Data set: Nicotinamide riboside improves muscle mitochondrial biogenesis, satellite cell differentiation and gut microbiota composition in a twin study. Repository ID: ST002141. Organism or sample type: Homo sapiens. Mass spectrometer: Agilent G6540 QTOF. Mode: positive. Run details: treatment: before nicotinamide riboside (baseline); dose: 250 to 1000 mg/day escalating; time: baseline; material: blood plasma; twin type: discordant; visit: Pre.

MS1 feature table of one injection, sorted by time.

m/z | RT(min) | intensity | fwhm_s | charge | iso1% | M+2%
572.462 | 2.62 | 3.9e2 | 4 | - | - | -
212.143 | 2.63 | 1.1e3 | 18 | - | - | -
208.170 | 2.63 | 4.2e2 | 14 | - | - | -
231.084 | 2.64 | 1.9e3 | 5 | - | - | -
336.316 | 2.64 | 1.1e3 | 10 | - | - | -
266.222 | 2.64 | 6.7e2 | 29 | - | - | -
213.197 | 2.64 | 6.4e2 | 7 | - | - | -
214.181 | 2.64 | 5.6e2 | 11 | - | - | -
209.103 | 2.66 | 1.5e3 | 4 | - | - | -
409.372 | 2.66 | 7.7e2 | 18 | - | - | -
226.129 | 2.66 | 7.1e2 | 6 | - | - | -
601.471 | 2.66 | 5.0e2 | 31 | - | - | -
498.403 | 2.66 | 5.0e2 | 12 | - | - | -
319.280 | 2.67 | 4.1e2 | 6 | - | - | -
158.067 | 2.68 | 5.9e2 | 9 | - | - | -
243.290 | 2.68 | 5.4e2 | 5 | - | - | -
396.360 | 2.68 | 4.4e2 | 4 | - | - | -
308.295 | 2.69 | 1.7e3 | 106 | - | - | -
299.138 | 2.69 | 8.4e2 | 6 | - | - | -
199.130 | 2.71 | 7.7e2 | 12 | - | - | -
266.223 | 2.71 | 7.0e2 | 6 | - | - | -
155.118 | 2.71 | 6.5e2 | 9 | - | - | -
208.133 | 2.71 | 4.5e2 | 8 | - | - | -
385.349 | 2.72 | 4.1e2 | 5 | - | - | -
192.101 | 2.73 | 1.0e3 | 4 | - | - | -
542.424 | 2.73 | 4.8e2 | 6 | - | - | -
682.357 | 2.74 | 1.6e3 | 4 | 1 | 48 | -
707.491 | 2.74 | 8.9e2 | 35 | - | - | -
484.342 | 2.74 | 5.5e2 | 6 | - | - | -
406.201 | 2.74 | 4.4e2 | 14 | - | - | -
147.983 | 2.74 | 4.1e2 | 5 | - | - | -
660.374 | 2.75 | 1.7e3 | 5 | 1 | 48 | -
237.232 | 2.75 | 5.4e2 | 21 | - | - | -
538.538 | 2.75 | 5.4e2 | 21 | - | - | -
260.871 | 2.75 | 4.6e2 | 3 | - | - | -
283.173 | 2.75 | 4.2e2 | 3 | - | - | -
227.174 | 2.76 | 1.2e3 | 17 | - | - | -
363.310 | 2.76 | 7.4e2 | 42 | - | - | -
229.197 | 2.76 | 5.1e2 | 9 | - | - | -
392.285 | 2.76 | 4.0e2 | 5 | - | - | -
